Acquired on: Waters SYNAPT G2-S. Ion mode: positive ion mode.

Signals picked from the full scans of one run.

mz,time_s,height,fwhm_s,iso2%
168.102,53,1.3e4,6,-
123.044,53,1.1e4,4,-
119.049,53,1.1e4,7,-
235.119,54,1.9e4,4,-
160.108,54,1.8e4,3,-
200.103,54,1.4e4,4,-
384.151,54,1.1e4,4,-
262.038,54,8.7e3,3,-
216.033,54,7.9e3,3,-
271.140,55,9.3e5,3,1
204.135,55,5.3e4,3,-
229.130,55,2.0e4,3,-
166.098,55,1.4e4,3,-
253.130,55,1.4e4,3,-
336.108,55,1.2e4,5,-
181.061,56,2.2e4,6,-
252.073,57,2.0e4,3,-
241.155,57,1.1e4,13,-
245.161,57,9.3e3,3,-
289.151,58,1.7e4,3,-
248.150,59,8.4e4,5,-
128.071,59,7.8e3,4,-
122.060,60,1.2e4,4,-
202.017,60,1.2e4,3,-
526.127,60,1.1e4,4,-
174.124,61,2.7e5,3,-
365.174,61,1.7e4,3,6
267.134,62,2.0e6,4,1
268.104,62,7.9e4,4,-
136.062,62,5.8e4,4,-
245.161,63,1.1e4,3,-
326.087,64,3.4e4,5,-
136.040,65,1.8e5,4,-
154.050,65,5.7e4,4,-
330.060,65,2.6e4,4,-
152.057,65,1.0e4,5,-
297.144,65,9.7e3,5,-
185.092,67,1.7e4,4,-
196.097,67,1.2e4,4,-
153.066,68,2.9e5,4,-
114.067,68,1.0e4,6,-
174.124,69,4.8e4,4,-
343.064,70,1.2e4,3,-
276.144,71,2.1e4,5,-
166.050,71,1.5e4,4,-
184.061,71,1.1e4,4,-
112.076,72,1.6e4,4,-
142.087,72,1.2e4,4,-
217.119,72,8.3e3,4,-
239.101,72,8.1e3,3,-
257.113,74,8.5e3,4,-
140.082,74,8.3e3,4,-
155.082,75,1.8e4,3,-
218.139,75,1.4e4,3,-
203.082,75,1.0e4,3,-
132.012,76,1.5e4,3,-
275.110,76,1.4e4,3,-
184.097,76,1.0e4,3,-
192.033,76,9.3e3,3,-
229.155,77,9.3e4,4,1
140.071,78,1.3e4,4,-
153.041,79,2.4e4,3,-
144.066,79,1.4e4,5,-
338.087,80,6.4e4,5,-
162.055,80,1.0e4,5,-
215.049,80,9.4e3,5,-
313.139,80,8.9e3,4,-
262.165,81,7.0e4,5,-
166.073,81,5.7e4,5,-
150.092,81,1.2e4,4,-
283.139,83,2.5e4,5,-
112.076,83,2.0e4,4,-
239.101,83,1.1e4,5,-
152.057,83,1.1e4,5,-
285.156,84,9.2e4,4,-
281.150,84,2.0e4,6,-
254.102,85,4.4e4,4,-
245.150,85,2.7e4,6,-
199.108,85,1.8e4,4,-
473.176,85,1.6e4,4,-
132.066,85,1.4e4,6,-
568.272,85,1.3e4,3,-
265.122,85,1.0e4,6,-
302.171,85,8.4e3,4,-
127.039,86,2.4e5,3,-
303.071,86,8.2e4,3,-
325.053,86,4.8e4,3,-
367.150,86,3.3e4,7,-
181.097,86,9.6e3,6,-
247.129,86,7.7e3,6,-
382.077,87,2.1e5,3,-
206.045,87,6.5e4,5,-
126.092,87,3.5e4,3,-
231.134,87,2.2e4,3,-
172.097,87,1.3e4,4,-
213.123,87,1.2e4,3,-
440.214,87,1.2e4,3,-
343.161,87,1.1e4,3,-
253.116,87,9.3e3,4,-
178.050,87,9.1e3,4,-
189.124,87,7.6e3,4,-
120.081,88,3.4e4,3,-
244.118,88,1.1e4,4,-
311.127,88,1.0e4,5,-
166.086,88,1.0e4,7,-
297.145,89,2.3e6,3,1
227.103,89,3.4e4,4,-
180.088,89,1.5e4,4,-
192.102,89,1.5e4,4,-
255.134,89,1.2e4,6,-
261.123,89,1.0e4,3,-
253.155,89,9.1e3,4,-
220.118,90,2.2e5,3,-
202.108,90,6.9e4,3,-
184.097,90,3.9e4,3,-
287.160,90,2.5e4,5,-
242.100,90,2.3e4,3,-
158.081,90,1.6e4,5,-
189.087,90,1.4e4,4,-
243.134,90,1.2e4,4,-
116.071,90,1.1e4,4,-
202.053,90,9.5e3,3,-
279.134,91,4.5e4,5,-
268.118,91,7.6e3,4,-
273.144,92,1.1e4,3,-
227.139,92,9.5e3,4,-
198.113,92,8.5e3,4,-
226.108,93,7.0e4,5,-
325.140,93,6.3e4,3,-
280.166,93,1.8e4,3,-
132.066,93,1.3e4,4,-
154.050,93,1.2e4,4,-
129.055,93,1.1e4,6,-
206.045,94,7.0e5,3,-
311.160,94,1.8e5,5,-
178.050,94,1.2e5,3,-
188.034,94,1.0e5,3,-
160.040,94,6.8e4,4,-
247.129,95,3.8e4,6,-
136.062,95,3.7e4,3,-
201.124,95,1.8e4,6,-
232.155,95,1.7e4,4,-
132.045,95,1.0e4,6,-
325.089,96,1.6e4,5,-
204.069,96,1.0e4,4,-
240.124,97,2.5e4,6,-
188.071,97,1.8e4,5,-
304.150,97,1.6e4,7,-
229.155,97,1.4e4,7,-
382.149,97,1.3e4,4,-
190.087,97,1.1e4,5,-
186.058,97,9.1e3,4,-
146.061,97,8.3e3,5,-
610.319,99,1.2e4,4,-
190.050,100,3.5e5,5,-
144.045,100,6.1e4,5,-
172.039,100,5.8e4,7,-
326.087,100,2.4e4,4,-
150.055,100,1.9e4,4,-
253.155,100,1.5e4,5,-
283.175,100,1.2e4,8,-
426.198,100,1.2e4,6,-
156.102,100,1.1e4,5,-
281.113,101,2.4e4,4,-
209.128,101,9.3e3,4,-
235.108,101,9.3e3,4,-
175.126,102,1.8e4,3,-
145.087,102,1.7e4,5,-
210.113,102,8.9e3,4,-
154.087,103,1.1e4,3,-
338.087,104,1.1e6,3,2
162.055,104,3.1e5,3,-
346.222,104,2.4e4,5,-
263.139,104,2.1e4,14,-
295.129,104,8.3e3,3,-
159.029,104,7.9e3,4,-
147.044,107,4.2e4,4,-
185.081,107,1.2e4,6,-
119.049,107,1.2e4,4,-
241.086,107,1.1e4,4,-
239.139,108,5.5e4,3,-
134.097,108,2.8e4,3,-
197.129,108,1.6e4,4,-
208.097,108,1.4e4,4,-
236.092,108,1.0e4,4,-
377.146,109,8.0e4,3,-
144.082,109,2.5e4,4,-
227.128,109,1.7e4,4,-
168.113,109,1.3e4,3,-
217.097,109,1.1e4,4,-
209.117,109,1.1e4,7,-
411.162,109,1.1e4,4,-
191.107,109,7.9e3,4,-
263.103,110,1.6e4,4,-
203.081,110,1.1e4,4,-
245.092,110,1.0e4,4,9
134.060,110,8.6e3,4,-
175.087,110,7.9e3,6,-
166.123,111,7.5e3,4,-
164.071,112,2.6e5,5,-
366.155,112,2.0e5,4,-
190.123,112,2.1e4,4,-
350.123,112,1.3e4,4,-
118.066,113,6.9e4,4,-
105.034,113,2.9e4,5,-
188.074,115,4.1e5,4,-
255.065,115,2.8e5,4,-
226.144,115,4.9e4,4,-
279.134,116,9.2e4,5,-
237.124,116,6.6e4,5,-
319.126,116,3.1e4,5,-
251.139,116,2.6e4,5,-
192.102,116,1.8e4,5,-
148.112,116,1.8e4,7,-
134.097,116,1.3e4,5,-
261.124,116,8.2e3,6,-
350.102,118,7.5e4,4,-
497.133,118,5.1e4,4,-
275.070,118,3.4e4,4,-
189.033,118,1.8e4,5,-
197.118,119,1.3e4,4,-
162.055,119,1.1e4,3,-
285.124,119,8.0e3,6,-
226.144,121,5.6e4,3,-
428.189,121,3.3e4,3,-
234.149,121,2.7e4,3,-
180.139,121,9.7e3,5,-
444.161,121,9.4e3,3,-
109.102,121,7.7e3,4,-
172.097,123,4.6e4,5,-
251.139,123,1.4e4,4,-
257.081,125,8.2e4,4,-
433.113,125,4.0e4,4,-
146.060,125,2.0e4,4,-
295.078,125,1.7e4,3,-
216.063,125,9.1e3,3,-
301.212,126,2.4e4,4,-
225.110,126,9.3e3,3,-
180.102,127,2.9e4,3,-
208.097,127,1.4e4,4,-
331.136,127,8.2e3,3,-
182.129,129,2.3e4,4,-
170.097,129,9.2e3,4,-
240.160,131,1.6e4,5,-
431.097,132,2.9e4,5,-
297.145,132,2.7e4,3,5
255.065,132,1.9e4,6,-
216.123,133,2.4e4,4,-
238.105,133,1.5e4,4,-
319.127,133,1.3e4,3,-
206.079,136,2.0e4,4,-
109.065,136,9.8e3,4,-
267.080,137,1.1e4,3,-
130.066,138,1.5e5,3,-
233.092,138,3.9e4,3,-
255.074,138,1.9e4,3,-
182.129,139,1.0e5,4,-
257.081,141,1.2e5,3,-
455.095,141,1.2e4,3,-
433.113,141,9.6e3,3,-
208.095,145,4.0e4,5,-
226.144,145,3.7e4,5,-
186.113,145,1.9e4,5,-
248.126,145,1.0e4,3,-
266.137,145,7.6e3,5,-
447.092,147,1.5e5,5,4
271.060,147,8.0e4,4,-
344.207,147,2.0e4,4,-
503.118,148,1.3e4,3,-
226.155,148,1.1e4,3,-
316.212,149,2.3e4,4,-
270.080,150,7.6e3,12,-
234.149,151,1.1e4,4,-
273.076,152,7.2e4,3,-
230.139,152,3.7e4,4,2
449.108,152,2.9e4,3,-
252.121,152,2.6e4,4,-
212.128,152,1.0e4,4,-
373.147,152,7.6e3,4,-
316.212,153,3.0e4,3,2
226.144,156,8.1e3,4,-
206.081,159,1.3e4,4,-
239.139,160,2.9e4,3,1
134.097,160,1.5e4,3,-
305.111,160,1.0e4,3,-
197.129,160,7.6e3,3,-
271.060,161,1.6e4,5,-
191.118,164,1.9e4,5,-
252.160,164,1.2e4,5,-
289.116,165,1.6e4,4,3
230.079,166,2.0e4,4,-
105.070,166,1.2e4,4,-
133.065,166,9.2e3,4,-
208.097,166,9.1e3,4,-
267.138,168,1.4e4,6,-
220.064,169,2.9e4,5,5
145.991,169,8.0e3,5,5
175.148,170,1.2e4,4,-
170.118,170,8.2e3,4,-
309.145,173,2.9e4,4,3
177.164,175,3.0e4,6,-
411.199,175,2.2e4,7,4
273.076,177,1.1e4,5,-
146.061,178,1.5e4,4,-
118.066,178,1.4e4,4,-
186.113,180,1.6e4,4,-
200.128,181,9.9e3,3,-
240.121,181,9.0e3,3,-
297.076,181,7.5e3,3,16
416.264,183,1.1e4,4,-
436.160,184,6.6e4,4,3
243.102,184,5.7e4,4,-
383.112,184,1.6e4,4,4
123.044,184,8.3e3,4,-
457.088,184,7.6e3,4,-
441.116,185,3.1e4,4,-
206.082,185,9.1e3,5,-
131.050,186,2.0e5,4,-
103.055,186,9.8e4,4,-
228.063,186,3.6e4,4,-
449.102,186,2.0e4,4,3
654.176,186,1.7e4,4,-
118.066,186,8.3e3,4,-
319.126,188,9.8e3,3,-
297.145,189,5.0e4,4,2
243.102,191,1.3e5,4,1
383.113,191,9.6e4,4,3
436.160,191,8.8e4,4,4
441.116,191,4.3e4,4,4
308.105,191,3.3e4,4,-
419.134,191,2.7e4,4,5
123.045,191,2.5e4,4,-
309.111,191,1.4e4,4,-
457.087,191,1.3e4,4,5
107.050,191,1.2e4,4,-
267.102,191,1.2e4,4,-
133.065,191,1.0e4,4,-
365.102,191,9.5e3,4,-
372.238,193,1.5e4,6,-
278.137,194,1.5e4,5,-
238.144,194,1.1e4,5,-
156.066,194,9.1e3,5,-
256.155,199,7.7e3,4,-
239.139,202,1.6e4,4,-
134.097,202,7.7e3,4,-
255.066,206,3.0e4,16,-
216.139,209,1.2e5,4,-
201.115,209,2.0e4,4,-
233.141,209,1.1e4,5,-
234.149,209,1.1e4,5,-
150.092,210,1.5e4,5,-
245.096,212,3.2e4,4,-
519.113,214,1.0e4,5,3
175.149,215,1.1e4,4,-
409.183,215,1.1e4,4,-
303.132,224,1.5e4,4,4
270.170,225,1.2e5,5,1
252.160,225,8.1e4,5,-
292.152,225,5.7e4,5,-
177.128,225,2.0e4,5,-
135.117,225,8.1e3,5,-
234.149,228,1.5e4,6,-
397.184,244,1.7e4,5,3
195.138,244,1.0e4,5,-
299.055,266,9.4e3,5,-
255.065,270,3.2e4,5,-
445.113,283,1.1e4,5,4
374.254,291,7.8e3,5,-
251.162,321,2.9e4,4,-
323.058,322,1.2e4,13,5
259.097,327,5.0e4,4,-
149.060,327,1.1e4,4,-
489.102,328,1.7e4,4,-
313.071,328,9.0e3,4,-
298.201,329,2.3e4,4,-
705.381,331,3.3e4,6,9
374.254,331,2.9e4,6,-
513.186,336,8.0e3,3,-
244.155,343,8.1e3,4,-
344.153,344,7.9e3,5,-
398.254,346,1.4e4,4,-
1038.607,349,1.2e4,6,-
1043.954,349,9.3e3,7,-
1166.327,350,3.7e5,3,-
1036.682,350,3.7e5,4,-
1166.139,350,3.7e5,3,-
1036.846,350,3.5e5,3,-
1097.541,350,3.2e5,3,-
1166.451,350,2.6e5,4,-
982.277,350,2.2e5,3,-
982.329,350,2.0e5,3,-
982.382,350,1.5e5,3,-
982.541,350,1.4e5,3,-
982.433,350,1.4e5,3,-
933.114,350,1.1e5,3,-
933.212,350,1.1e5,3,-
933.260,350,1.1e5,3,-
982.486,350,1.1e5,3,-
933.366,350,9.4e4,3,-
933.164,350,8.4e4,3,-
